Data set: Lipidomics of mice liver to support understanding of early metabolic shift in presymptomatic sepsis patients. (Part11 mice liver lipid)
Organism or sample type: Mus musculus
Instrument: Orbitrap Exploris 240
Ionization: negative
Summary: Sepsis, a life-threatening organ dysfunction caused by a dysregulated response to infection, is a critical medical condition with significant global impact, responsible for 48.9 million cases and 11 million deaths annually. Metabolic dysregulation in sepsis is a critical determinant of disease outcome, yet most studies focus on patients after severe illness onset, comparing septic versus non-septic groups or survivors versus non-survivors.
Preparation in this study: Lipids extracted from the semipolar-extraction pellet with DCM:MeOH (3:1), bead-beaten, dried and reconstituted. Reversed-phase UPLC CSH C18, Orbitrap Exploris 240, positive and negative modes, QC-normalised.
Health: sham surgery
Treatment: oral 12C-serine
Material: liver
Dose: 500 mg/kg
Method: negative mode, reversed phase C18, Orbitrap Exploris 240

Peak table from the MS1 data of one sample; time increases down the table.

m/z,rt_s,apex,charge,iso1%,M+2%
221.842,32,4.5e5,-,-,-
492.109,32,8.9e4,-,-,-
257.819,32,5.0e5,-,-,-
255.822,32,4.8e5,-,-,-
205.840,32,4.3e5,-,-,-
207.837,32,4.0e5,-,-,-
228.846,32,2.4e5,-,-,-
269.932,32,1.9e5,-,-,-
230.843,32,1.7e5,-,-,-
219.950,32,1.5e5,-,-,-
209.834,32,1.3e5,-,-,-
242.851,32,1.3e5,-,-,-
223.927,32,1.1e5,-,-,-
208.936,32,9.8e4,-,-,-
243.062,34,1.3e5,-,-,-
394.892,34,2.9e5,-,-,-
248.960,34,2.6e5,-,-,-
264.934,34,2.4e5,-,-,-
378.918,34,2.3e5,-,-,-
410.866,34,2.1e5,-,-,-
294.954,34,1.6e5,-,-,-
332.922,34,1.5e5,-,-,-
478.853,34,1.4e5,-,-,-
462.879,34,1.3e5,-,-,-
630.802,34,1.3e5,-,-,-
348.895,34,1.2e5,-,-,-
546.841,34,1.2e5,-,-,-
614.828,34,1.0e5,-,-,-
676.798,34,1.0e5,-,-,-
608.811,34,1.0e5,-,-,-
316.948,34,1.0e5,-,-,-
530.866,34,1.0e5,-,-,-
562.815,34,9.9e4,-,-,-
714.764,34,9.9e4,-,-,-
362.941,34,9.7e4,-,-,-
280.908,34,9.2e4,-,-,-
310.931,35,2.4e5,-,-,-
326.905,35,1.9e5,-,-,-
258.917,35,1.4e5,-,-,-
226.966,36,3.1e5,1,14,-
524.849,36,1.3e5,-,-,-
540.823,36,1.0e5,-,-,-
592.837,36,9.2e4,-,-,-
456.862,36,1.7e5,-,-,-
255.066,36,1.5e5,-,-,-
654.807,36,1.0e5,-,-,-
282.989,36,8.9e4,-,-,-
253.051,37,4.6e5,1,14,-
328.995,37,1.6e5,-,-,-
586.820,37,1.1e5,-,-,-
271.061,38,2.7e5,-,-,-
228.960,38,2.6e5,-,-,-
272.959,38,1.2e5,1,26,25
260.932,38,9.6e4,-,-,-
230.958,38,9.4e4,-,-,-
269.046,38,5.2e5,1,13,-
342.992,38,1.8e5,-,-,-
329.927,38,1.4e5,-,-,-
282.009,39,3.5e5,-,-,-
283.006,39,2.2e5,-,-,-
299.934,39,2.0e5,-,-,-
224.027,39,1.2e5,-,-,-
365.904,39,1.1e5,-,-,-
375.932,39,1.0e5,-,-,-
289.906,40,1.4e5,-,-,-
330.992,40,1.1e5,-,-,-
309.963,40,9.7e4,-,-,-
291.903,40,9.7e4,-,-,-
285.077,41,1.1e5,-,-,-
533.312,42,3.4e5,1,31,9
300.963,42,3.9e5,-,-,-
302.961,42,3.3e5,-,-,-
403.946,42,3.0e5,1,27,46
219.845,42,2.2e5,-,-,-
323.969,42,1.4e5,-,-,-
413.975,43,1.4e5,-,-,-
254.957,43,1.1e5,-,-,-
215.868,43,1.0e5,-,-,-
499.306,44,2.3e5,-,-,-
374.245,44,2.3e5,-,-,-
297.047,44,6.0e5,1,20,-
529.166,44,4.2e5,-,-,-
297.107,44,3.8e5,-,-,-
502.859,44,3.6e5,-,-,-
420.250,44,3.3e5,-,-,-
538.061,44,3.1e5,-,-,-
570.846,44,2.5e5,-,-,-
540.058,44,2.2e5,-,-,-
248.900,44,2.1e5,-,-,-
574.038,44,2.0e5,-,-,-
638.834,44,1.9e5,-,-,-
421.226,44,1.6e5,-,-,-
632.817,44,1.5e5,-,-,-
700.804,44,1.3e5,-,-,-
315.058,44,1.2e5,-,-,-
446.845,44,9.6e4,-,-,-
305.917,44,9.3e4,-,-,-
288.936,45,5.6e5,1,17,15
240.058,45,5.5e5,1,13,-
203.087,45,4.9e5,-,-,-
433.964,45,4.6e5,-,-,-
505.082,45,4.3e5,-,-,-
677.222,45,3.2e5,-,-,-
241.056,45,3.1e5,-,-,-
381.986,45,2.8e5,-,-,-
338.984,45,2.7e5,-,-,-
576.037,45,2.3e5,-,-,-
339.056,45,2.0e5,-,-,-
353.013,45,2.0e5,-,-,-
456.991,45,1.9e5,-,-,-
508.876,45,1.8e5,-,-,-
418.894,45,1.8e5,-,-,-
424.911,45,1.7e5,-,-,-
400.944,45,1.7e5,-,-,-
369.080,45,1.6e5,-,-,-
486.882,45,1.5e5,-,-,-
397.945,45,1.4e5,-,-,-
398.943,45,1.2e5,-,-,-
322.887,45,1.1e5,-,-,-
327.034,45,6.1e5,1,22,102
423.935,45,4.5e5,1,31,44
201.071,45,2.5e5,-,-,-
203.074,45,2.1e5,-,-,-
398.038,45,1.9e5,-,-,-
530.042,45,1.8e5,-,-,-
501.322,45,1.6e5,-,-,-
308.907,45,1.4e5,-,-,-
356.923,45,1.3e5,-,-,-
378.857,45,1.2e5,-,-,-
367.988,45,1.2e5,-,-,-
359.021,45,1.2e5,-,-,-
616.840,45,1.1e5,-,-,-
476.012,45,1.1e5,-,-,-
296.882,45,1.1e5,-,-,-
399.945,45,1.1e5,-,-,-
451.969,45,1.0e5,-,-,-
638.773,45,9.3e4,-,-,-
227.496,45,9.1e4,-,-,-
768.791,45,9.0e4,-,-,-
371.041,46,3.9e5,1,34,-
396.959,46,3.2e5,-,-,-
265.148,46,3.1e5,-,-,-
371.957,46,2.9e5,-,-,-
328.956,46,1.9e5,-,-,-
377.947,46,1.5e5,-,-,-
554.869,46,1.2e5,-,-,-
564.830,46,1.1e5,-,-,-
576.802,46,1.0e5,-,-,-
278.908,46,9.8e4,-,-,-
423.016,47,2.5e5,-,-,-
297.153,47,1.7e5,-,-,-
367.918,47,1.4e5,-,-,-
368.006,47,1.4e5,-,-,-
386.931,47,1.3e5,-,-,-
232.764,47,1.1e5,-,-,-
549.090,48,2.1e5,-,-,-
578.043,48,1.7e5,-,-,-
568.015,48,1.4e5,-,-,-
595.095,49,3.7e5,-,-,-
451.016,49,3.6e5,1,24,-
409.930,49,3.5e5,-,-,-
411.927,49,2.4e5,-,-,-
415.086,49,2.2e5,-,-,-
419.959,49,1.8e5,-,-,-
399.901,49,1.6e5,-,-,-
401.898,49,1.5e5,-,-,-
417.046,49,1.1e5,-,-,-
414.995,50,2.3e5,-,-,-
568.268,50,1.1e5,-,-,-
459.040,51,6.3e5,1,34,18
461.001,51,2.3e5,-,-,-
619.289,51,1.4e5,-,-,-
477.965,51,1.1e5,1,43,49
311.168,52,2.8e5,1,19,-
470.978,52,1.9e5,-,-,-
299.026,52,1.7e5,1,17,-
507.983,52,1.0e5,-,-,-
680.075,53,4.3e5,1,60,-
479.029,53,4.2e5,1,39,17
313.078,53,3.9e5,1,18,-
388.155,53,3.4e5,1,24,-
473.054,53,3.4e5,1,27,18
396.001,53,3.1e5,1,40,-
497.035,53,2.5e5,1,34,18
497.954,53,2.3e5,1,22,46
441.937,53,2.3e5,1,32,-
401.052,53,2.3e5,1,32,74
297.047,53,2.1e5,-,-,-
460.949,53,2.0e5,-,-,-
442.024,53,2.0e5,-,-,-
445.059,53,1.7e5,1,33,-
445.976,53,1.5e5,-,-,-
451.967,53,1.3e5,-,-,-
433.042,53,1.3e5,-,-,-
586.315,53,1.7e5,-,-,-
209.013,55,6.5e5,-,-,-
433.956,55,4.9e5,1,29,54
423.927,55,2.5e5,-,-,-
425.925,55,2.1e5,-,-,-
443.985,55,1.4e5,-,-,-
